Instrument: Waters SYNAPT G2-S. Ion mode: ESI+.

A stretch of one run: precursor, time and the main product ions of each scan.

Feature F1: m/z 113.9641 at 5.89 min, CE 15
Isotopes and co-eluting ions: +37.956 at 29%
91.0546 [100%] 67.3840 [76%]

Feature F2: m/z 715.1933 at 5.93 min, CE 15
715.1923 [100%] 706.8510 [18%] 687.8436 [18%] 688.3463 [15%] 712.1837 [14%] 110.0722 [12%] 682.3784 [12%] 703.7463 [11%] 86.0951 [9%] 693.3550 [9%] 666.8324 [9%] 712.1991 [8%] 468.2709 [7%] 635.0673 [7%] 457.5451 [7%] 694.8701 [7%] 693.1711 [7%] 480.2522 [7%] 629.3195 [7%] 712.3732 [7%] 459.2627 [7%] 114.8706 [6%] 693.2611 [6%] 201.1205 [6%] 380.2359 [6%] 709.3721 [6%] 638.0913 [6%] 685.0179 [6%]

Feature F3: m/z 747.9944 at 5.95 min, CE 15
70.0660 [100%] 715.1932 [77%] 690.7750 [62%] 580.1773 [60%] 201.0920 [54%] 238.9947 [53%] 268.1403 [53%] 465.8599 [53%] 595.2640 [51%] 710.9846 [48%] 244.0391 [46%] 364.8103 [46%] 392.7120 [45%] 612.0417 [45%] 298.9805 [44%] 650.6169 [44%] 339.2525 [43%] 589.9866 [43%] 635.5940 [43%] 436.1668 [40%] 496.7793 [40%] 326.1409 [37%] 575.6479 [37%] 114.0544 [37%] 404.2314 [36%] 746.3451 [36%] 322.1627 [35%] 403.1485 [35%]

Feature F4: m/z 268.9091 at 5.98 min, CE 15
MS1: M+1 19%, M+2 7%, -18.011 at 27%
225.1201 [100%] 57.0118 [93%] 91.0531 [77%] 166.0935 [62%] 213.1149 [61%] 139.8663 [48%] 190.1207 [48%] 148.9250 [42%] 234.9382 [41%] 149.9108 [41%] 132.9012 [38%] 152.0700 [38%] 177.0221 [38%] 145.0184 [36%] 234.9483 [36%] 120.9742 [34%] 124.8972 [34%] 157.0591 [33%] 174.9035 [33%] 172.8602 [32%] 101.9761 [31%] 113.9770 [31%] 157.0683 [31%] 257.8348 [31%] 184.0259 [29%] 94.0737 [28%] 148.9891 [28%] 148.9198 [27%]

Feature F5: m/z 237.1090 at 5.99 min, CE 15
149.9075 [100%] 150.9138 [33%] 167.9178 [32%] 156.8917 [31%] 132.9064 [25%] 72.9373 [18%] 222.0682 [14%] 133.0288 [13%] 132.9160 [12%] 133.9106 [12%] 174.0900 [11%] 197.9278 [11%] 171.9162 [10%] 193.8971 [10%] 169.9179 [10%] 124.9680 [9%] 168.9209 [8%] 134.9135 [8%] 151.0575 [8%] 222.1200 [8%] 177.1311 [7%] 132.9006 [7%] 134.8967 [6%] 169.9873 [6%] 177.8967 [6%] 204.8322 [6%] 150.9052 [6%] 168.9259 [6%]

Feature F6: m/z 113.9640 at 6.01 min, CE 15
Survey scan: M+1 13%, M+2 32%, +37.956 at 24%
58.0637 [100%] 57.9823 [88%] 78.9411 [73%] 84.9363 [68%] 66.9482 [61%] 98.8751 [56%] 91.0774 [51%] 76.0016 [49%] 88.9295 [46%] 68.9395 [40%]

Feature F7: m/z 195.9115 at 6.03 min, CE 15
134.9898 [100%] 177.8020 [83%] 189.0501 [74%] 113.9745 [70%] 153.0032 [58%] 72.9391 [53%] 153.0721 [53%] 193.0551 [53%] 138.9637 [43%] 114.9784 [42%] 122.9504 [40%] 120.9564 [32%] 171.8646 [30%] 90.9438 [28%] 98.9602 [28%]

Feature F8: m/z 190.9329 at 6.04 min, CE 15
135.0459 [100%] 132.9514 [66%] 132.9054 [48%] 107.0489 [43%] 157.1041 [43%] 79.0536 [42%] 151.9043 [38%]

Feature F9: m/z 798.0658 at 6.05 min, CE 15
754.7814 [100%] 602.5758 [89%] 774.7431 [75%] 785.8849 [49%] 184.0694 [47%] 604.3066 [46%] 737.8847 [44%] 669.2133 [43%] 178.1076 [42%] 780.5408 [42%] 768.8813 [41%] 643.2115 [40%] 631.3021 [38%] 413.4626 [37%] 545.9108 [36%] 177.0315 [35%] 526.3466 [32%] 776.0244 [30%] 758.5885 [29%] 713.7126 [28%] 448.7919 [27%] 459.2523 [27%] 160.0847 [27%] 287.8724 [27%] 370.1547 [27%] 379.1962 [26%] 710.8212 [26%] 177.0658 [25%]

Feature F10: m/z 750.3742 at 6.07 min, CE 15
750.3629 [100%] 747.7054 [51%] 726.4940 [47%] 86.0957 [41%] 724.6152 [40%] 629.3220 [36%] 697.6041 [34%] 545.2892 [33%] 571.7245 [32%] 744.8582 [29%] 740.6113 [29%] 634.3737 [28%] 715.8372 [28%] 412.8440 [26%] 515.6891 [25%] 634.8248 [25%] 723.1008 [25%] 722.9225 [24%] 622.3029 [24%] 295.1704 [23%] 451.7118 [23%] 572.8065 [23%] 679.3247 [23%] 723.2742 [23%] 171.8808 [22%] 270.9895 [22%] 153.0741 [21%] 166.0852 [21%]

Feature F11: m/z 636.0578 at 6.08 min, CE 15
380.4057 [100%] 512.2919 [90%] 605.2850 [78%] 84.0825 [74%] 340.0833 [73%] 86.0972 [67%] 622.2967 [64%] 570.2999 [63%] 129.0656 [62%] 405.1318 [62%] 136.0778 [60%] 510.7015 [60%] 483.2317 [59%] 112.0884 [56%] 509.6981 [52%] 392.9847 [51%] 536.6453 [51%] 496.8778 [49%] 525.2311 [49%] 507.3180 [48%] 511.9507 [48%] 530.3109 [48%] 473.5703 [47%] 613.3309 [47%] 533.1625 [45%] 242.1196 [44%] 529.2109 [44%] 574.9644 [42%]

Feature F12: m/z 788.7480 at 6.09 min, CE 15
786.7418 [100%] 747.3574 [96%] 184.0757 [96%] 784.1758 [96%] 730.8299 [93%] 682.8731 [91%] 784.7332 [81%] 184.0707 [64%] 759.8362 [62%] 86.0969 [62%] 615.1732 [60%] 164.1603 [54%] 786.8595 [53%] 787.0969 [51%] 667.9951 [50%] 518.4951 [48%] 530.3080 [48%] 70.0666 [46%] 733.3871 [46%] 764.3838 [44%] 682.6137 [42%] 120.0815 [41%] 628.3091 [40%] 685.9297 [40%] 542.2916 [39%] 735.1323 [39%] 534.4280 [36%] 726.1722 [36%]

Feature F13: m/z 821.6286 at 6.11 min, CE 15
488.9048 [100%] 688.4963 [94%] 739.5371 [90%] 810.0796 [90%] 104.0519 [86%] 652.0223 [82%] 751.9974 [80%] 776.8860 [76%] 800.9922 [71%] 378.1895 [67%] 403.9188 [67%] 794.3998 [64%] 153.0646 [63%] 346.2206 [62%] 786.3957 [61%] 110.0723 [57%] 726.8676 [56%] 800.5956 [54%] 274.1330 [53%] 703.1514 [49%] 689.3455 [48%] 335.0882 [47%] 735.4340 [47%] 688.3469 [46%] 213.1570 [45%] 183.1138 [44%] 362.1809 [44%] 414.7378 [43%]

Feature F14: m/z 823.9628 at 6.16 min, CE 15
823.9546 [100%] 120.0810 [52%] 773.0003 [46%] 759.0793 [40%] 807.7338 [38%] 757.4127 [35%] 821.2808 [33%] 634.5717 [32%] 790.9597 [31%] 84.0803 [30%] 777.7888 [29%] 819.9402 [29%] 648.2902 [28%] 800.0764 [27%] 740.0950 [26%] 757.7376 [25%] 802.2208 [24%] 568.9772 [23%] 611.3399 [23%] 501.2578 [22%] 556.1941 [21%] 169.1307 [21%] 808.3904 [20%] 86.0957 [20%] 104.0525 [20%] 739.3525 [20%] 465.5484 [20%] 719.1472 [20%]

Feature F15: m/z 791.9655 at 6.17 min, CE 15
791.9684 [100%] 755.5131 [46%] 779.5136 [43%] 740.6763 [39%] 785.6303 [36%] 84.0823 [34%] 692.8957 [33%] 731.0742 [32%] 707.6901 [31%] 110.0711 [28%] 637.0239 [28%] 789.3994 [28%] 733.6036 [27%] 683.7633 [26%] 764.3389 [26%] 690.3542 [26%] 707.1320 [24%] 740.8336 [23%] 302.1604 [22%] 723.3467 [22%] 709.3613 [21%] 129.1011 [20%] 685.7128 [19%] 534.6381 [19%] 648.2621 [19%] 788.0057 [19%] 739.4933 [18%] 291.1228 [18%]

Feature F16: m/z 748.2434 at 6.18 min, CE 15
678.8846 [100%] 736.2393 [97%] 641.2913 [89%] 733.0709 [89%] 746.3079 [89%] 688.3485 [78%] 120.0804 [75%] 710.3260 [73%] 86.0979 [72%] 143.0795 [71%] 136.0758 [69%] 641.6658 [65%] 562.2874 [64%] 668.0945 [60%] 710.5165 [57%] 474.7105 [55%] 382.1872 [54%] 609.5975 [53%] 226.1548 [51%] 389.4252 [51%] 739.3600 [50%] 223.1558 [49%] 722.8813 [48%] 225.1231 [45%] 97.0406 [44%] 710.4426 [44%] 360.1653 [42%] 493.2562 [42%]

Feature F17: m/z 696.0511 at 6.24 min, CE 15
687.6611 [100%] 425.7492 [88%] 129.1041 [75%] 662.7463 [71%] 84.0821 [64%] 223.1547 [64%] 275.0973 [63%] 231.1513 [61%] 233.1034 [61%] 291.1195 [59%] 553.2469 [57%] 231.0990 [56%] 430.2685 [56%] 451.4290 [52%] 504.2264 [52%] 654.3430 [51%] 292.1272 [49%] 86.0968 [45%] 110.0729 [45%] 269.1295 [45%] 288.9170 [45%] 376.2415 [45%] 497.7699 [45%] 533.7640 [45%] 577.3322 [45%] 611.3201 [45%] 243.1069 [44%] 341.1620 [43%]

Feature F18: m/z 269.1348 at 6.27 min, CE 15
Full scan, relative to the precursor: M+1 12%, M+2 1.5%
109.0298 [100%] 70.9978 [50%] 69.9676 [44%] 70.0441 [41%] 51.9825 [38%] 230.7331 [36%] 269.1343 [36%] 71.0343 [34%] 55.0209 [34%] 79.9338 [33%] 70.0208 [32%] 55.9983 [29%] 70.0817 [29%] 131.9283 [27%] 69.9338 [26%] 71.0144 [26%] 130.8371 [25%] 60.9440 [24%] 59.9345 [24%] 71.9649 [24%] 72.9633 [24%] 91.0927 [23%] 70.9165 [22%] 72.9383 [22%] 72.0654 [21%] 86.1136 [21%] 190.8113 [21%] 69.9792 [21%]

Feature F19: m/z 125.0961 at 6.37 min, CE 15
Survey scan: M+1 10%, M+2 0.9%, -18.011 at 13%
121.2434 [100%]

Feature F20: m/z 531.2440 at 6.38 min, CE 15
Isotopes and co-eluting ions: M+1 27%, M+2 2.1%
531.2418 [100%] 495.1933 [72%] 363.1171 [65%] 345.1544 [59%] 424.1721 [55%] 501.2847 [53%] 517.6830 [51%] 515.5958 [49%] 278.8451 [45%] 171.0318 [43%] 463.2466 [43%] 416.1937 [41%] 424.8022 [40%] 211.8797 [40%] 282.7429 [39%] 382.8895 [39%] 481.8465 [39%] 66.9911 [36%] 282.8080 [36%] 183.1151 [35%] 243.0784 [33%] 377.1771 [32%] 423.1724 [32%] 313.1647 [31%] 432.8491 [31%] 327.1378 [29%] 475.7507 [28%] 516.3710 [28%]

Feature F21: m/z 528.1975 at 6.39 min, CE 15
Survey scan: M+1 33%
495.1973 [100%] 495.1866 [50%] 389.8931 [25%] 191.0379 [24%] 123.0963 [21%] 205.9381 [20%] 379.1153 [20%] 470.5120 [18%] 526.2615 [18%] 221.9150 [17%] 334.8437 [17%] 373.7809 [17%] 220.8744 [16%] 396.1974 [16%] 69.0698 [15%] 261.8491 [15%] 195.0095 [15%] 338.8086 [15%] 145.9687 [15%] 286.7869 [14%] 146.0293 [13%] 176.0181 [13%] 209.1200 [13%] 155.9887 [13%] 254.8780 [13%] 329.8406 [13%] 410.8513 [13%] 421.1625 [13%]

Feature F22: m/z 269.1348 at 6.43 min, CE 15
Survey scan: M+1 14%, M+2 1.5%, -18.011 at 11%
189.9396 [100%] 229.9133 [98%] 231.9108 [44%] 229.9189 [24%] 165.9796 [24%] 157.9943 [22%] 230.9197 [20%] 236.9357 [19%] 190.1546 [18%] 187.9462 [17%] 217.2000 [16%] 119.0186 [16%] 166.9861 [15%] 190.9412 [14%] 209.8145 [13%] 204.2348 [13%] 269.1332 [13%] 156.0849 [12%] 181.9343 [12%] 214.0037 [12%] 190.1202 [11%] 163.9712 [11%] 180.9218 [10%] 171.9366 [10%] 64.0955 [10%] 148.0212 [10%] 228.9092 [10%] 173.9365 [9%]

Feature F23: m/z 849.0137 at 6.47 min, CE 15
814.6100 [100%] 84.0807 [98%] 110.0727 [90%] 129.1031 [66%] 597.5291 [55%] 702.6592 [53%] 826.6051 [53%] 136.0774 [50%] 785.7246 [49%] 744.5757 [47%] 818.6185 [44%] 777.7877 [43%] 812.9210 [43%] 719.6648 [42%] 433.2176 [42%] 842.0193 [41%] 776.8528 [38%] 723.5291 [34%] 834.7668 [34%] 640.9049 [32%] 807.7365 [32%] 225.1204 [32%] 788.7507 [32%] 406.1849 [30%] 650.2896 [30%] 120.0792 [30%] 274.1175 [30%] 468.8696 [30%]

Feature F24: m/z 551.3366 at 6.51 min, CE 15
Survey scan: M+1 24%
551.3371 [100%] 297.1465 [5%] 150.0449 [2%] 497.5992 [1%] 335.0061 [1%] 224.9205 [1%] 542.7859 [1%] 383.0509 [1%] 530.2498 [1%] 350.1621 [1%]

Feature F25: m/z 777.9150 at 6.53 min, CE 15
184.0726 [100%] 756.8019 [35%] 120.0829 [29%] 124.9998 [28%] 757.9496 [23%] 748.6086 [23%] 268.1237 [21%] 689.4891 [21%] 732.0653 [20%] 343.1552 [20%] 731.0098 [20%] 226.1874 [19%] 329.2286 [19%] 86.0971 [18%] 721.4510 [17%] 530.5937 [17%] 613.6743 [17%] 731.3094 [17%] 667.2639 [17%] 623.6029 [16%] 530.2434 [16%] 603.2186 [16%] 184.0838 [16%] 717.3219 [15%] 727.3825 [15%] 734.8950 [15%] 756.5590 [15%] 129.1041 [15%]

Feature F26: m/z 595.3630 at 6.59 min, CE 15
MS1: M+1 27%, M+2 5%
595.3629 [100%] 395.0729 [1%] 582.2911 [1%] 360.8086 [1%]

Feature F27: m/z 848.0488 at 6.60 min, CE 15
843.0976 [100%] 798.6743 [72%] 782.5429 [66%] 804.9117 [65%] 842.6633 [65%] 808.0709 [64%] 446.9684 [62%] 184.0750 [60%] 605.5035 [57%] 357.1830 [54%] 696.1790 [54%] 664.3056 [51%] 602.2850 [48%] 705.8732 [46%] 773.3984 [42%] 670.3263 [40%] 829.6487 [39%] 110.0708 [38%] 704.3539 [38%] 772.5939 [37%] 835.1584 [36%] 804.5341 [35%] 185.1662 [35%] 481.1992 [35%] 695.3823 [35%] 776.7396 [35%] 825.9099 [35%] 841.3850 [35%]

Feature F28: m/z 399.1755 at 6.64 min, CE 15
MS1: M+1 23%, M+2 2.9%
399.1772 [100%] 51.9115 [15%] 69.0847 [12%] 69.9722 [12%] 126.9383 [11%] 67.9126 [10%] 117.8756 [9%] 85.0843 [8%] 72.0479 [7%] 84.0106 [7%] 98.0534 [7%] 268.0974 [7%] 269.1751 [5%] 170.1212 [5%] 285.9421 [5%] 71.0716 [5%] 90.8654 [5%] 111.1408 [5%] 272.7299 [5%] 334.2891 [5%] 201.7829 [5%] 372.0175 [5%] 109.9524 [5%] 321.2026 [5%] 116.9008 [4%] 71.0587 [4%] 64.9582 [4%] 114.9009 [4%]

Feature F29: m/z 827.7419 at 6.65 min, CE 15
645.4800 [100%] 228.9987 [88%] 299.1703 [74%] 610.1682 [47%] 770.4759 [47%] 169.0975 [46%] 426.2309 [45%] 794.4177 [35%] 798.2905 [31%] 645.4645 [28%] 798.3920 [27%] 782.9090 [25%] 732.5822 [22%] 769.4686 [22%] 683.3596 [22%] 646.4731 [22%] 805.2765 [21%] 812.4133 [21%] 258.1435 [21%] 704.2817 [21%] 823.4080 [20%] 782.4269 [20%] 120.0798 [19%] 662.3301 [18%] 822.3923 [18%] 771.4952 [17%] 598.3176 [17%] 240.1329 [17%]

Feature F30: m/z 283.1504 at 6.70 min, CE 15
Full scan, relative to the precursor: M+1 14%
283.1510 [100%] 88.0788 [48%] 54.0480 [37%] 62.0044 [34%] 187.8070 [22%] 115.9260 [19%] 97.0021 [18%] 69.8862 [16%] 120.0763 [16%] 242.0610 [16%] 220.0872 [15%] 209.8712 [15%] 172.8590 [15%] 70.9941 [14%] 68.0711 [14%] 78.8924 [14%] 124.9818 [14%] 186.2095 [14%] 60.9344 [13%] 75.9808 [12%] 76.1104 [12%] 86.9777 [12%] 231.9854 [12%] 218.9581 [11%] 76.9617 [11%] 83.0738 [11%] 64.9724 [10%] 114.9721 [10%]

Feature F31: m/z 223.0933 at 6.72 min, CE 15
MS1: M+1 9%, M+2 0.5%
143.0864 [100%] 107.9641 [68%] 107.0873 [64%] 113.9797 [62%] 207.1254 [55%] 207.1356 [55%] 183.0878 [53%] 141.0701 [49%] 95.0495 [45%] 165.1299 [45%] 176.2151 [43%] 221.0787 [43%] 125.0590 [42%] 146.0010 [38%] 109.0665 [36%] 124.9923 [30%] 219.9801 [28%] 91.0561 [26%] 157.1557 [26%]

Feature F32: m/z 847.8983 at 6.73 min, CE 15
127.8872 [100%] 810.7325 [62%] 801.4268 [40%] 793.2071 [39%] 826.8985 [38%] 839.2341 [35%] 825.0845 [35%] 840.9412 [34%] 799.3279 [34%] 839.3384 [32%] 779.4160 [29%] 525.6111 [29%] 830.0768 [28%] 788.2515 [28%] 136.0778 [27%] 782.1579 [26%] 791.4454 [22%] 184.0724 [22%] 841.1049 [22%] 795.9012 [20%] 84.0818 [19%] 844.1431 [18%] 785.0689 [18%] 745.6723 [17%] 836.1245 [17%] 787.4171 [17%] 84.0464 [17%] 93.8762 [16%]

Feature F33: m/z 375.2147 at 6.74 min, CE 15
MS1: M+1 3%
375.2134 [100%] 267.1451 [83%] 186.1104 [81%] 293.8031 [67%] 317.1691 [60%] 335.1638 [56%] 251.1272 [50%] 296.9963 [46%] 84.9620 [44%] 151.0225 [43%] 234.8342 [43%] 266.1498 [40%] 292.7933 [40%] 290.0558 [39%] 146.9864 [31%] 189.0404 [31%] 198.8832 [31%] 244.8354 [31%] 257.0714 [31%] 298.7952 [30%] 336.1951 [30%] 86.0944 [29%] 240.9209 [29%] 158.0653 [29%] 82.9341 [27%] 283.1428 [27%] 334.1612 [27%] 82.9579 [27%]

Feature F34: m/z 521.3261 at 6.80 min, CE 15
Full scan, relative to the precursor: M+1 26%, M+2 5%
521.3264 [100%] 148.0058 [1%] 486.2616 [1%] 369.8364 [1%] 319.1951 [1%] 446.2932 [1%] 228.1086 [1%] 412.3035 [1%] 261.1048 [1%] 483.7611 [1%] 319.1892 [1%] 374.4032 [1%] 305.1299 [1%] 243.1238 [1%] 430.2301 [1%] 425.6605 [1%] 449.4196 [1%] 173.1132 [1%] 113.9937 [1%] 450.2516 [1%] 505.5230 [1%] 447.2806 [1%]

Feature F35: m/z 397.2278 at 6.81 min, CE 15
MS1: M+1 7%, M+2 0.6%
92.0316 [100%] 321.2048 [92%] 222.8494 [76%] 295.0547 [64%] 300.9802 [61%] 397.2296 [57%] 184.0749 [56%] 160.0737 [55%] 121.0992 [50%] 135.0831 [50%] 195.0646 [50%] 199.1731 [45%] 181.0565 [43%] 351.2264 [43%] 254.9858 [42%] 168.9474 [39%] 264.2715 [39%] 140.9861 [38%] 220.9564 [37%] 294.0471 [35%] 242.0052 [34%] 257.0593 [32%] 132.0050 [29%] 377.9162 [29%] 155.9892 [28%] 252.0855 [28%] 280.7739 [28%] 316.7021 [28%]

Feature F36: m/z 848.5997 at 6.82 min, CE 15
559.7660 [100%] 805.7021 [89%] 840.6489 [88%] 777.9951 [79%] 830.4348 [79%] 658.9843 [68%] 834.4078 [64%] 818.6222 [61%] 238.2523 [58%] 658.6367 [54%] 535.2704 [49%] 558.7500 [48%] 739.4581 [46%] 706.7139 [45%] 723.7920 [45%] 828.4741 [45%] 534.1893 [44%] 829.9187 [43%] 368.1740 [41%] 574.2576 [41%] 799.8177 [40%] 608.3254 [39%] 791.5023 [38%] 199.0662 [38%] 831.7647 [38%] 86.0980 [38%] 436.2088 [36%] 469.1848 [36%]

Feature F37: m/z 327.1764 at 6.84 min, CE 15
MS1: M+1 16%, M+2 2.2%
327.1762 [100%] 209.8728 [22%] 116.9310 [20%] 278.9785 [18%] 269.1330 [12%] 71.0340 [12%] 69.0212 [11%] 184.8849 [9%] 227.8671 [9%] 137.8223 [9%] 104.0907 [8%] 69.0889 [8%] 168.0725 [8%] 57.9330 [7%] 193.8941 [6%] 65.8841 [6%] 271.1891 [5%] 85.0706 [5%] 315.8112 [5%] 269.1390 [5%] 235.9713 [5%] 157.8209 [5%] 95.9757 [5%] 122.1505 [5%] 273.2897 [5%] 249.8369 [4%] 59.9169 [4%] 117.9643 [4%]

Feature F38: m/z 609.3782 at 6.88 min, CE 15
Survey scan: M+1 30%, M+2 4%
609.3785 [100%] 382.3691 [2%] 433.1814 [1%] 591.6614 [1%] 603.5089 [1%] 529.2411 [1%]

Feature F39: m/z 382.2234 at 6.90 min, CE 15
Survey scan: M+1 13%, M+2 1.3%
382.2238 [100%] 78.9085 [44%] 61.0518 [40%] 50.0470 [27%] 75.1051 [22%] 122.0548 [22%] 240.2915 [22%] 206.7968 [21%] 113.1282 [16%] 213.2245 [15%] 283.9673 [15%] 138.8955 [14%] 270.1978 [12%] 365.7291 [12%] 268.1443 [12%] 67.9457 [12%] 102.9065 [12%] 70.0161 [11%] 234.8310 [11%] 289.8346 [11%] 131.9729 [11%] 73.0856 [10%] 211.0927 [10%] 251.9133 [10%] 75.9533 [10%] 261.8397 [9%] 141.0252 [9%] 84.9826 [9%]

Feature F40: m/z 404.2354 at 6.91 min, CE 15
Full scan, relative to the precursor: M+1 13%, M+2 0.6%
404.2375 [100%] 354.3422 [6%] 360.3492 [5%] 184.0728 [5%] 263.0755 [3%] 192.0274 [3%] 133.0833 [3%] 202.0146 [3%] 335.7743 [3%] 171.8600 [3%] 136.9907 [3%] 359.9091 [3%] 95.0862 [2%] 212.8832 [2%] 321.2185 [2%] 110.9735 [2%] 273.1343 [2%] 307.0801 [2%] 202.0069 [2%] 264.2679 [2%] 400.7400 [2%] 204.9897 [2%] 227.0594 [2%] 235.1794 [2%] 334.1729 [2%] 387.1664 [2%] 278.8568 [2%] 297.8617 [2%]

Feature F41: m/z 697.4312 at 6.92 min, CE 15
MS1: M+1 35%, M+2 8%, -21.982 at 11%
697.4308 [100%] 630.3257 [2%] 213.0012 [1%] 603.9019 [1%] 618.1707 [1%] 694.4772 [1%] 445.9570 [1%] 319.1767 [1%] 501.1238 [1%] 691.3972 [1%] 562.9042 [1%] 646.7944 [1%] 645.5814 [1%]

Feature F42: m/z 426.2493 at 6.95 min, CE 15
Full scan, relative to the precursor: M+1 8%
426.2515 [100%] 312.7767 [4%] 284.8001 [4%] 185.0760 [4%] 201.0506 [3%] 307.0694 [3%] 326.7963 [3%] 227.0890 [3%] 398.1564 [3%] 153.0228 [2%] 228.0372 [2%] 355.2270 [2%] 369.2400 [2%] 264.1259 [2%] 158.9893 [2%] 345.2150 [2%] 373.1559 [2%] 272.1798 [2%] 328.7986 [2%] 342.1634 [2%] 61.0850 [2%] 305.2331 [2%] 216.8299 [2%] 215.1404 [2%] 381.0371 [2%] 288.1688 [2%] 390.1133 [2%] 258.1712 [1%]

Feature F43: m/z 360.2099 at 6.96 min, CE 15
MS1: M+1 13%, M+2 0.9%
246.7923 [100%] 170.0677 [94%] 245.0922 [86%] 89.0267 [76%] 278.1087 [76%] 320.2445 [69%] 127.0387 [61%] 232.1353 [59%] 306.8657 [59%] 317.1548 [57%] 319.1883 [57%] 159.0302 [55%] 120.0097 [53%] 121.0270 [53%] 304.1581 [49%] 334.1743 [43%] 200.0278 [41%] 233.0059 [41%] 282.1355 [39%] 199.8368 [37%] 317.1710 [37%] 320.1907 [37%] 271.1651 [35%] 284.8495 [35%] 91.0561 [33%] 143.0715 [33%] 158.9733 [33%] 215.8302 [33%]

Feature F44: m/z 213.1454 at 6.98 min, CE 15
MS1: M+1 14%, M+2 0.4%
154.1361 [100%] 81.8739 [72%] 75.0982 [42%] 115.0713 [38%] 60.0557 [32%] 69.0778 [28%] 73.0513 [28%] 51.9850 [27%] 166.8633 [22%] 108.0936 [22%] 201.1768 [22%] 133.8702 [21%] 115.1112 [19%] 59.9517 [18%] 54.9531 [18%] 193.7841 [17%] 138.0109 [17%] 142.9965 [17%] 169.0973 [16%] 172.2058 [16%] 198.9110 [16%] 122.8328 [15%] 128.0638 [15%] 190.8568 [15%] 172.1771 [14%] 201.8153 [14%] 80.0912 [14%] 109.9579 [14%]

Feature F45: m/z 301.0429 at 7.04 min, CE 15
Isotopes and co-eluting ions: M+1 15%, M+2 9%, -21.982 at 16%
136.1202 [100%] 301.0444 [98%] 74.0764 [45%] 124.9754 [40%] 70.8892 [38%] 67.0078 [34%] 51.9630 [33%] 152.0516 [31%] 295.7867 [30%] 132.8381 [28%] 121.8757 [26%] 211.7760 [26%] 110.0047 [25%] 90.0999 [24%] 197.1924 [23%] 299.0410 [22%] 82.0242 [21%] 69.0157 [20%] 127.8478 [20%] 266.8584 [18%] 292.0787 [18%] 147.9009 [17%] 98.0316 [17%] 143.9649 [17%] 152.0999 [17%] 214.1529 [16%] 96.9013 [16%] 188.0732 [15%]

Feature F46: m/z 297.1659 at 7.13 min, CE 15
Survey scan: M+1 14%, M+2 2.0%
52.9037 [100%] 297.1645 [96%] 71.0972 [80%] 117.9559 [72%] 71.9031 [65%] 242.2221 [61%] 220.2481 [56%] 71.0887 [49%] 76.9804 [49%] 175.8937 [44%] 60.9036 [44%] 182.8656 [43%] 89.0896 [42%] 223.0427 [41%] 85.0130 [39%] 141.0089 [34%] 288.9608 [32%] 233.2040 [32%] 215.9501 [30%] 140.1554 [30%] 214.9160 [30%] 150.9953 [28%] 118.9616 [28%] 56.0360 [27%] 263.9215 [27%] 171.8550 [26%] 259.2786 [26%] 187.1130 [25%]

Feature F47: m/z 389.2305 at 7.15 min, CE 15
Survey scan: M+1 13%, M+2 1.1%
389.2321 [100%] 149.0204 [51%] 206.0182 [27%] 319.1368 [16%] 295.3163 [15%] 311.3171 [15%] 187.8750 [15%] 336.9567 [14%] 182.9950 [13%] 371.7964 [13%] 372.2656 [12%] 177.0860 [12%] 184.8896 [10%] 278.8034 [10%] 161.0384 [10%] 117.8527 [10%] 227.9494 [10%] 305.1509 [10%] 202.0982 [9%] 319.1844 [9%] 136.9346 [8%] 151.0340 [8%] 372.1810 [8%] 80.0619 [7%] 337.2531 [7%] 371.2164 [7%] 375.2041 [7%] 164.9233 [6%]

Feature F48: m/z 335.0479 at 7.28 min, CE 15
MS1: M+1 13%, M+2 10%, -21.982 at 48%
173.8754 [100%] 267.2084 [79%] 197.0004 [70%] 319.2427 [68%] 209.8756 [66%] 251.8577 [51%] 320.2399 [51%] 124.9827 [45%] 107.0850 [42%] 133.9654 [42%] 209.1337 [40%] 226.0117 [40%] 190.0903 [36%] 254.8389 [35%] 197.1068 [34%] 194.8859 [31%] 197.1345 [31%] 309.2617 [31%] 170.9771 [30%] 273.8680 [30%] 132.9198 [29%] 136.8785 [25%] 175.0061 [23%] 152.0700 [22%] 120.0887 [22%] 60.0809 [21%] 111.0783 [21%] 134.0688 [21%]

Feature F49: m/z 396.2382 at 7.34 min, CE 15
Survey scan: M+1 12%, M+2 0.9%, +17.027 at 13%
396.2388 [100%] 88.0223 [12%] 297.1645 [8%] 105.0704 [8%] 179.0656 [5%] 339.2191 [5%] 320.1925 [4%] 316.8264 [4%] 245.0712 [3%] 393.0496 [3%] 173.0297 [3%] 285.8854 [3%] 299.1034 [3%] 96.9472 [3%] 184.0764 [3%] 290.7876 [3%] 147.0161 [3%] 296.8303 [3%] 381.2799 [3%] 119.9929 [3%] 203.2304 [3%] 213.9335 [3%] 356.0839 [3%] 124.9988 [3%] 256.1349 [3%] 301.7682 [3%] 204.9627 [3%] 298.8327 [3%]

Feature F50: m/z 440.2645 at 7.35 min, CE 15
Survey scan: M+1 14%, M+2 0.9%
440.2645 [100%] 224.0133 [2%] 189.9529 [2%] 179.9689 [2%] 164.9219 [2%] 141.9697 [1%] 59.0506 [1%] 378.1124 [1%] 381.2227 [1%] 155.0189 [1%] 324.7142 [1%] 434.0596 [1%] 425.4089 [1%] 91.0554 [1%] 125.0169 [1%] 109.1005 [1%] 253.0522 [1%] 262.9657 [1%] 234.1602 [1%] 354.6885 [1%] 287.1255 [1%] 390.0720 [1%] 436.2528 [1%] 347.6676 [1%] 352.2437 [1%] 176.9820 [1%] 289.2506 [1%] 381.8776 [1%]

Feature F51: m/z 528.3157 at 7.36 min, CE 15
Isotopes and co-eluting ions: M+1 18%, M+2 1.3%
528.3157 [100%] 144.8312 [2%] 258.7844 [1%] 304.1442 [1%] 148.9427 [1%] 437.4295 [1%] 110.9011 [1%] 148.0195 [1%] 362.7631 [1%] 467.2030 [1%] 513.7236 [1%] 73.0267 [1%] 375.1966 [1%] 411.7776 [1%] 413.1877 [1%] 485.2990 [1%] 491.6640 [1%] 81.0698 [1%] 248.7510 [1%] 346.1497 [1%] 203.2091 [1%] 312.2798 [1%] 478.2647 [1%] 341.6512 [1%] 289.0611 [1%] 375.0791 [1%] 483.9126 [1%] 439.6536 [1%]
